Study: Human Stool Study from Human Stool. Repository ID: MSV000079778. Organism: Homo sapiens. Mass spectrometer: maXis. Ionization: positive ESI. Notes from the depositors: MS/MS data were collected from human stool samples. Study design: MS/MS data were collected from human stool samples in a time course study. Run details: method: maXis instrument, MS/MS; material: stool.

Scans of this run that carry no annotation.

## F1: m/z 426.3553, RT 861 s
strong (>30%): 163.1156 165.0927
medium (5-30%): 135.0820 142.0793 145.1050 147.1191 149.0981 152.0762 159.0899 177.0919 177.1294 178.9781 191.1055 203.1104 205.1273 209.1090 219.1332 233.1555 247.1760 275.2018 289.2252 426.3604

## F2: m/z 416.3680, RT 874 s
strong (>30%): 150.0674 151.0772 191.1080 416.3675
medium (5-30%): 108.0636 125.8566 133.0867 135.0831 149.1016 151.1140 152.0812 152.1179 164.0861 177.0944 177.1267 192.1163 205.1237 220.1494 241.1659 373.3077
weak (<5%): 122.0920 187.1089

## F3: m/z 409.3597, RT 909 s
strong (>30%): 187.1265 409.3617
medium (5-30%): 103.1067 107.0904 109.0659 109.1032 110.0938 139.9960 149.1366 158.1534 161.1295 173.1085 183.1870 185.1074 186.1152 188.1285 191.1198 199.1231 200.1355 214.1546 349.2361 395.3350

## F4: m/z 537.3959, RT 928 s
strong (>30%): 264.2687
medium (5-30%): 107.0860 133.0863 140.0357 170.0580 179.1903 236.2393 252.2735 253.2614 256.2628 265.2730 282.0151 282.2815 282.9573 283.2884 338.1107 426.3387 492.4347 503.5261 520.5126 535.3210 537.3951

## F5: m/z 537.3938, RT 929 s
strong (>30%): 264.2702
medium (5-30%): 137.1318 139.0800 197.0899 208.2032 210.9692 226.2077 236.2371 239.2518 247.2546 252.2739 253.2724 265.2693 265.3189 270.2734 280.2686 282.2830 282.3289 336.8106 520.5029 535.3239 537.4008

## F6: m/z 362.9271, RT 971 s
strong (>30%): 158.9640 226.9518
medium (5-30%): 104.9753 117.0702 158.9945 159.9662 179.1521 215.1403 257.1032 259.1599 279.0971 281.1731 306.0903 315.0543 316.2727 317.2067 318.2164 321.2411 322.1717 345.1778 346.2422 361.2128

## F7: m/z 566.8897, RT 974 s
strong (>30%): 158.9630 226.9522
medium (5-30%): 60.9700 90.9794 108.0213 133.0855 142.9360 144.0761 159.9688 184.8912 192.8976 193.0246 227.9588 294.9415 300.2790 313.3418 363.9277 492.7937 497.2558 498.2669 542.6155 562.3832

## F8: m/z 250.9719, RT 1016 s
strong (>30%): 115.9606 133.9692
medium (5-30%): 68.9572 96.9379 108.0438 113.9622 116.9655 117.9608 128.0636 152.8722 153.9827 155.0897 158.9503 162.9153 167.9344 174.9990 180.8886 185.9287 193.1072 194.9226 208.9486 249.0331

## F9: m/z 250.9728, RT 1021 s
strong (>30%): 115.9610
medium (5-30%): 91.9336 95.9522 100.9535 113.9642 114.9621 116.9711 117.9621 129.0621 133.9703 134.0712 145.0037 153.9285 163.9104 185.9350 188.9616 192.9499 203.9351 204.9598 226.9214 243.8721 248.9298
